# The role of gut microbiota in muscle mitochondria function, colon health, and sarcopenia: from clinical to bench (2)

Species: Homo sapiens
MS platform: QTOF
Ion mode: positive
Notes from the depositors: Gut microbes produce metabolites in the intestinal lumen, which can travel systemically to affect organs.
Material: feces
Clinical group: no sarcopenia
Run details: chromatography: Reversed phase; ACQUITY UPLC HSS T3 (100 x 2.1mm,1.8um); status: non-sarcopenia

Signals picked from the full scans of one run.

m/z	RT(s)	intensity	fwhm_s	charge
762.871	337	1.2e3	3	-
947.588	337	1.1e3	3	-
763.462	337	1.1e3	3	-
762.271	337	9.1e2	3	-
772.070	337	8.7e2	3	-
937.323	337	7.8e2	3	1
763.264	337	7.7e2	3	-
763.071	337	7.1e2	3	-
949.818	337	7.1e2	3	2
754.265	337	7.0e2	3	-
936.080	337	6.3e2	3	2
761.277	337	5.3e2	3	-
949.329	337	5.1e2	2	-
764.453	337	5.0e2	2	-
947.086	337	4.4e2	3	1
774.467	337	4.4e2	2	-
762.081	337	4.3e2	2	-
765.863	337	4.3e2	2	-
764.653	337	4.1e2	2	-
757.056	337	3.9e2	2	-
638.397	337	3.9e2	3	-
757.259	337	3.7e2	2	-
941.564	337	3.7e2	2	2
953.811	337	3.7e2	2	-
771.475	337	1.4e3	3	-
771.275	337	1.4e3	3	-
959.584	337	1.2e3	3	2
772.267	337	9.9e2	3	-
770.484	337	9.9e2	3	-
772.467	337	9.7e2	3	-
771.677	337	9.4e2	3	-
958.595	337	8.8e2	3	-
958.343	337	7.7e2	3	2
771.076	337	7.4e2	3	-
772.668	337	7.3e2	3	-
960.825	337	7.2e2	2	2
779.880	337	7.1e2	3	-
761.879	337	6.4e2	3	-
646.564	337	5.4e2	2	-
775.462	337	5.4e2	3	-
639.391	337	5.2e2	2	-
770.685	337	5.2e2	3	-
773.063	337	5.2e2	2	-
779.692	337	4.7e2	2	-
942.804	337	4.6e2	2	-
770.885	337	4.4e2	2	-
773.459	337	4.4e2	2	-
775.662	337	4.3e2	2	-
653.072	337	4.2e2	2	-
958.093	337	4.1e2	2	-
781.672	337	3.9e2	2	-
780.281	338	1.3e3	3	-
780.080	338	1.0e3	3	-
781.072	338	1.0e3	3	-
970.590	338	9.4e2	3	2
780.481	338	9.2e2	3	-
789.876	338	8.8e2	3	-
981.597	338	8.3e2	3	2
770.285	338	8.2e2	3	-
781.272	338	8.2e2	3	-
779.489	338	7.7e2	3	-
790.078	338	7.6e2	3	-
779.088	338	7.1e2	2	-
959.335	338	7.0e2	3	2
780.875	338	6.8e2	3	1
789.285	338	6.8e2	3	-
969.602	338	6.8e2	3	-
788.095	338	6.7e2	3	-
969.351	338	6.5e2	3	2
771.875	338	6.4e2	2	-
781.471	338	6.0e2	3	-
971.831	338	5.9e2	2	2
779.290	338	5.9e2	3	-
994.092	338	5.4e2	2	-
780.682	338	5.1e2	2	-
770.081	338	5.0e2	2	-
646.729	338	4.5e2	2	-
645.903	338	4.4e2	2	-
782.063	338	4.3e2	2	-
784.466	338	4.3e2	3	-
784.266	338	4.1e2	2	-
773.259	338	4.1e2	2	-
653.240	338	3.9e2	2	-
653.901	338	3.9e2	2	-
778.886	338	3.5e2	2	-
789.086	338	1.0e3	3	-
788.885	338	1.0e3	3	-
130.024	338	8.6e2	3	-
797.891	338	7.5e2	3	-
787.893	338	6.2e2	3	-
495.197	338	6.0e2	3	-
798.682	338	5.9e2	3	-
980.607	338	5.8e2	2	-
788.687	338	5.5e2	3	-
798.295	338	5.5e2	2	-
790.278	338	5.5e2	2	-
981.347	338	5.3e2	2	2
789.486	338	5.1e2	3	-
798.486	338	4.9e2	2	-
789.681	338	4.8e2	2	-
788.296	338	4.6e2	3	-
991.614	338	4.3e2	2	-
660.574	338	4.2e2	2	-
385.191	338	4.1e2	2	-
793.271	338	4.0e2	2	-
975.822	338	3.4e2	2	-
347.242	339	1.0e3	3	-
797.691	339	9.4e2	3	-
806.695	339	7.5e2	3	-
992.605	339	6.7e2	3	2
807.687	339	6.5e2	2	-
798.883	339	6.2e2	3	-
798.092	339	6.1e2	3	-
796.899	339	6.0e2	2	-
806.897	339	5.9e2	2	-
807.487	339	5.5e2	2	-
991.364	339	5.4e2	2	2
799.084	339	5.3e2	2	-
982.837	339	5.1e2	2	2
992.354	339	5.0e2	2	2
993.845	339	4.9e2	2	2
807.290	339	4.8e2	2	-
980.357	339	4.7e2	2	2
806.297	339	4.6e2	2	-
796.701	339	4.3e2	2	-
94.041	339	4.2e2	123	-
457.222	339	3.9e2	3	-
676.078	339	3.4e2	2	-
431.145	339	7.5e2	3	-
806.495	339	7.1e2	3	-
311.221	339	6.5e2	3	-
349.175	339	5.3e2	3	-
805.705	339	5.0e2	2	-
816.294	339	5.0e2	2	-
1004.848	339	4.5e2	2	-
1004.111	339	4.5e2	2	-
816.494	339	4.5e2	2	-
293.210	339	4.2e2	3	-
1014.619	339	4.2e2	2	-
814.510	339	4.1e2	2	-
816.692	339	4.0e2	2	-
667.748	339	2.9e2	3	-
1002.371	339	2.9e2	2	-
427.266	340	1.4e3	4	1
718.329	340	1.3e3	3	1
163.039	340	6.8e2	3	-
815.502	340	6.2e2	3	-
824.508	340	5.2e2	2	-
393.189	340	4.9e2	2	-
805.502	340	4.4e2	2	-
824.307	340	4.4e2	3	-
1014.868	340	4.1e2	2	-
825.097	340	4.1e2	2	-
824.107	340	3.9e2	2	-
833.111	340	3.5e2	2	-
825.499	340	3.2e2	2	-
591.316	341	1.2e3	33	1
187.064	341	3.3e2	6	-
246.243	342	3.6e2	7	-
235.132	342	3.2e2	2	-
395.146	342	1.4e3	3	-
361.285	342	7.4e2	7	-
373.164	342	6.4e2	2	-
355.154	342	6.2e2	2	-
319.165	342	5.3e2	15	-
99.980	342	2.9e2	4	-
378.248	343	3.9e2	26	-
365.315	344	4.2e2	2	-
593.330	344	4.0e2	20	-
186.119	344	3.5e2	8	-
267.157	344	4.3e2	30	-
204.099	345	1.2e3	3	-
163.133	345	9.7e2	34	-
239.164	345	6.2e2	20	-
220.094	345	5.8e2	2	-
205.106	345	5.7e2	3	-
237.148	345	3.3e2	3	-
283.190	345	5.8e2	31	-
303.134	345	4.1e2	5	-
342.227	346	4.7e2	27	-
195.138	346	4.6e2	26	-
229.141	346	3.5e2	29	-
247.169	346	3.5e2	9	-
321.168	346	3.4e2	21	-
302.162	346	7.9e2	6	-
267.195	346	6.2e2	27	-
209.154	348	8.2e2	30	-
227.164	348	8.0e2	15	-
279.157	348	5.4e2	30	-
107.070	348	5.1e2	27	-
309.167	348	2.9e2	6	-
300.217	348	5.4e2	29	-
317.149	348	5.2e2	4	-
307.189	349	6.0e2	33	-
81.070	349	5.2e2	33	-
235.131	349	3.8e2	5	-
297.167	349	2.4e2	4	-
395.146	349	1.6e3	3	1
373.164	349	1.0e3	3	-
355.155	349	8.3e2	3	-
415.172	349	7.5e2	3	-
265.141	349	3.8e2	11	-
153.127	350	3.7e2	2	-
251.163	350	4.2e2	12	-
225.148	350	3.8e2	12	-
265.179	351	1.1e3	30	-
295.152	351	2.9e2	5	-
459.235	351	7.9e2	3	-
225.184	351	4.9e2	27	-
353.229	351	3.9e2	13	-
339.178	351	2.5e2	7	-
249.146	352	5.5e2	31	-
240.987	352	3.0e2	9	-
504.209	353	9.8e2	3	-
457.221	353	9.0e2	3	-
360.237	353	5.0e2	31	-
289.097	353	3.1e2	2	-
365.193	354	6.4e2	26	-
305.172	354	7.2e2	33	-
354.264	354	5.4e2	2	-
281.173	355	4.3e2	29	-
186.118	355	3.6e2	6	-
309.205	355	7.3e2	33	-
353.147	355	3.9e2	2	-
607.311	356	9.5e2	3	-
629.292	356	4.6e2	3	-
339.178	356	2.5e2	4	-
213.148	356	4.5e2	22	-
341.193	356	3.8e2	31	-
320.258	357	4.5e2	4	-
325.199	359	5.8e2	19	-
263.162	359	5.3e2	30	-
241.179	359	4.6e2	29	-
240.988	359	3.0e2	4	-
332.171	360	1.2e3	3	-
484.243	360	5.6e2	3	-
353.147	360	4.5e2	2	-
293.173	360	4.1e2	24	-
187.065	360	3.3e2	16	-
383.204	360	3.9e2	26	-
186.119	360	3.3e2	5	-
506.225	360	3.0e2	2	-
107.967	361	4.5e2	32	-
235.131	361	3.1e2	12	-
80.948	361	2.3e2	4	-
349.198	361	6.2e2	93	-
298.274	362	5.6e2	4	-
257.129	362	4.2e2	3	-
214.180	362	3.7e2	5	-
367.209	362	7.4e2	6	-
318.227	362	6.3e2	32	-
95.086	362	3.7e2	27	-
397.227	363	9.0e2	3	-
333.204	363	5.2e2	8	-
297.242	363	4.6e2	10	-
253.180	363	3.5e2	19	-
311.221	363	3.2e2	16	-
275.124	363	2.8e2	2	-
274.144	364	9.4e2	3	-
481.220	364	6.7e2	2	-
347.183	364	4.1e2	37	-
336.236	364	2.6e2	3	-
354.264	365	7.8e2	3	-
427.266	365	3.1e2	3	-
461.251	365	6.3e2	3	-
247.169	366	2.8e2	10	-
453.282	366	7.1e2	4	-
714.302	366	5.2e2	7	-
716.309	366	3.8e2	3	-
99.980	366	2.9e2	8	-
489.244	367	8.9e2	3	-
467.264	367	5.5e2	2	-
385.342	367	5.7e2	4	-
395.145	367	4.1e2	2	-
593.330	367	3.0e2	4	-
421.306	369	5.9e2	2	-
443.287	369	3.4e2	2	-
335.186	369	6.5e2	7	-
355.246	371	9.7e2	7	-
298.274	372	5.9e2	4	-
145.123	372	5.1e2	6	-
89.060	373	6.3e2	8	-
633.326	373	3.1e2	2	-
539.224	373	5.4e2	3	-
306.085	373	3.3e2	2	-
222.170	374	1.3e3	6	-
593.330	374	3.5e2	3	-
287.134	375	3.1e2	4	-
323.183	376	1.3e3	4	-
285.291	379	3.0e2	2	-
256.263	382	4.5e2	7	-
229.139	382	3.4e2	12	-
187.064	384	2.2e2	4	-
383.204	385	2.4e2	4	-
406.352	385	1.0e3	3	-
334.294	386	4.0e2	2	-
227.164	386	4.0e2	6	-
181.122	386	3.7e2	2	-
209.154	386	3.3e2	13	-
281.173	386	3.1e2	14	-
290.269	387	9.5e2	4	-
611.282	387	3.3e2	4	-
344.243	387	2.5e2	4	-
249.145	388	2.7e2	8	-
296.229	389	2.6e2	2	-
107.070	389	2.6e2	6	-
418.212	389	6.3e2	4	-
241.179	390	5.2e2	48	-
187.064	390	2.7e2	6	-
293.173	391	3.3e2	7	-
347.183	392	3.3e2	19	-
223.169	393	5.4e2	83	-
360.237	393	3.6e2	11	-
263.162	394	5.9e2	22	-
130.159	394	3.8e2	61	-
109.101	395	4.2e2	12	-
207.158	395	3.4e2	6	-
193.159	395	5.8e2	10	-
95.085	397	7.7e2	10	-
211.169	397	6.5e2	12	-
313.237	397	4.6e2	15	-
319.190	397	3.0e2	5	-
405.311	398	4.7e2	3	-
266.152	398	4.0e2	6	-
81.070	398	5.2e2	19	-
157.974	398	3.8e2	7	-
296.229	398	2.4e2	6	-
175.148	399	5.2e2	10	-
353.229	399	9.9e2	17	-
475.266	399	6.7e2	3	-
279.093	399	4.3e2	3	-
397.160	400	6.2e2	2	-
373.163	400	3.7e2	2	-
337.143	400	1.2e3	3	-
355.154	400	9.0e2	3	-
135.117	400	8.0e2	3	-
411.121	400	5.0e2	2	-
158.154	401	7.3e2	2	-
339.042	401	3.8e2	2	-
186.118	401	2.6e2	5	-
360.237	403	3.0e2	8	-
321.169	403	5.3e2	3	-
221.153	403	3.0e2	3	-
256.263	404	4.3e2	3	-
240.987	404	3.8e2	18	-
275.200	404	2.7e2	5	-
367.208	405	4.0e2	40	-
288.290	405	8.5e2	4	-
157.974	405	3.2e2	6	-
316.284	406	3.1e2	3	-
364.269	407	3.9e2	13	-
325.199	407	3.2e2	6	-
293.173	407	2.4e2	5	-
281.173	408	2.9e2	7	-
335.219	409	9.5e2	101	-
267.196	409	4.3e2	41	-
295.227	410	1.2e3	104	-
333.203	410	1.1e3	68	-
229.140	410	3.1e2	20	-
109.064	411	4.0e2	3	-
277.179	414	9.9e2	4	-
359.182	414	8.4e2	3	-
186.118	414	2.8e2	7	-
335.183	414	1.0e3	3	-
82.998	414	3.1e2	4	-
319.190	415	1.1e3	4	-
283.190	415	4.3e2	17	-
295.189	415	4.1e2	3	-
655.275	415	3.6e2	2	-
459.282	416	4.4e2	3	-
80.948	416	3.3e2	6	-
237.184	416	2.9e2	5	-
346.258	417	9.0e2	56	-
240.987	417	3.3e2	11	-
714.303	418	5.0e2	3	-
325.199	418	2.5e2	5	-
261.139	419	6.0e2	3	-
157.974	419	3.4e2	9	-
328.248	420	9.1e2	65	-
437.336	420	6.2e2	3	-
459.317	420	3.7e2	2	-
255.195	421	4.7e2	44	-
535.268	421	2.4e2	4	-
325.200	422	3.2e2	3	-
207.158	422	2.8e2	4	-
369.224	423	5.0e2	62	-
347.182	423	4.0e2	25	-
367.208	423	3.0e2	5	-
716.315	424	6.5e2	6	1
714.303	424	6.3e2	4	1
364.269	424	4.1e2	27	-
393.261	424	5.2e2	5	-
253.216	425	6.6e2	34	-
425.336	426	4.3e2	2	-
130.159	426	4.0e2	49	-
294.214	426	3.0e2	4	-
189.091	426	1.2e3	4	-
321.168	426	3.5e2	12	-
351.214	427	1.2e3	60	-
229.141	427	3.0e2	5	-
